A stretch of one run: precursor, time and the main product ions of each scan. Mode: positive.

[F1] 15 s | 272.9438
m/z 80.9484  5.4, 104.9931  100.0, 105.9922  7.5, 116.9957  10.2, 143.0314  7.4, 164.9279  5.6, 203.0530  24.0, 204.0540  6.5.

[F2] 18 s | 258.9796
m/z 86.0962  12.3, 98.9849  13.3, 104.1059  29.8, 105.1082  4.4, 112.9572  7.9, 124.9991  59.3, 135.0517  4.6, 154.9691  100.0, 155.9729  6.8, 184.0727  56.7, 185.0813  5.3.

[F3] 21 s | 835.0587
m/z 154.9688  13.9, 215.0156  8.7, 236.9977  15.9, 258.9796  100.0, 259.9828  7.0, 276.9902  5.9, 451.0051  61.1, 452.0084  8.9, 494.9694  4.4.

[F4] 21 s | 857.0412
m/z 215.0156  10.1, 258.9783  8.9, 280.9608  13.1, 472.9876  100.0, 473.9898  13.4.

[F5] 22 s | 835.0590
m/z 154.9689  20.0, 203.0526  24.2, 215.0164  16.8, 236.9973  25.2, 258.9792  100.0, 259.9832  7.1, 276.9918  8.4, 451.0076  55.0, 452.0044  7.0, 472.9830  5.2, 494.9701  7.7.

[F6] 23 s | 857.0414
m/z 203.0525  25.6, 215.0159  10.9, 236.9983  13.3, 258.9804  9.0, 280.9618  14.2, 390.9590  4.6, 472.9875  100.0, 473.9903  14.9, 474.9896  6.8, 494.9703  30.7, 495.9699  4.8.

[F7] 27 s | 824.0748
m/z 203.0532  100.0, 204.0561  6.9, 466.9777  5.2, 644.0137  60.7, 645.0119  10.4.

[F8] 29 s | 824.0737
m/z 203.0535  100.0, 204.0543  4.1, 258.9771  6.7, 466.9654  10.1, 494.9716  6.7, 644.0103  48.5, 645.0175  8.1.

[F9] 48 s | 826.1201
m/z 188.0709  49.7, 189.0730  9.2, 203.0524  4.4, 205.0978  13.0, 622.0292  100.0, 623.0336  14.3.

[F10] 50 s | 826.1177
m/z 146.0614  4.2, 188.0715  43.6, 189.0743  5.5, 205.0984  12.9, 622.0289  100.0, 623.0327  14.1.

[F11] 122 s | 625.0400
m/z 393.9703  4.9, 475.9950  4.3, 477.9890  7.5, 540.0056  15.7, 541.0111  4.3, 558.0181  5.1, 622.0295  100.0, 623.0316  33.6.

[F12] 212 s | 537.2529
m/z 109.0661  19.9, 119.0849  10.1, 123.0772  19.1, 133.1019  11.3, 149.0973  11.4, 159.1154  16.0, 177.1284  10.7, 191.1485  12.0, 221.1572  20.8, 237.1494  23.8, 273.1857  29.1, 291.1968  100.0, 292.1954  30.2, 309.2034  11.4.

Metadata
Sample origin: Homo sapiens
MS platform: maXis
Material: plasma
Study: S aureus infection biomarkers
Keywords: GNPS, Metabolomics, plasma, human
Accession: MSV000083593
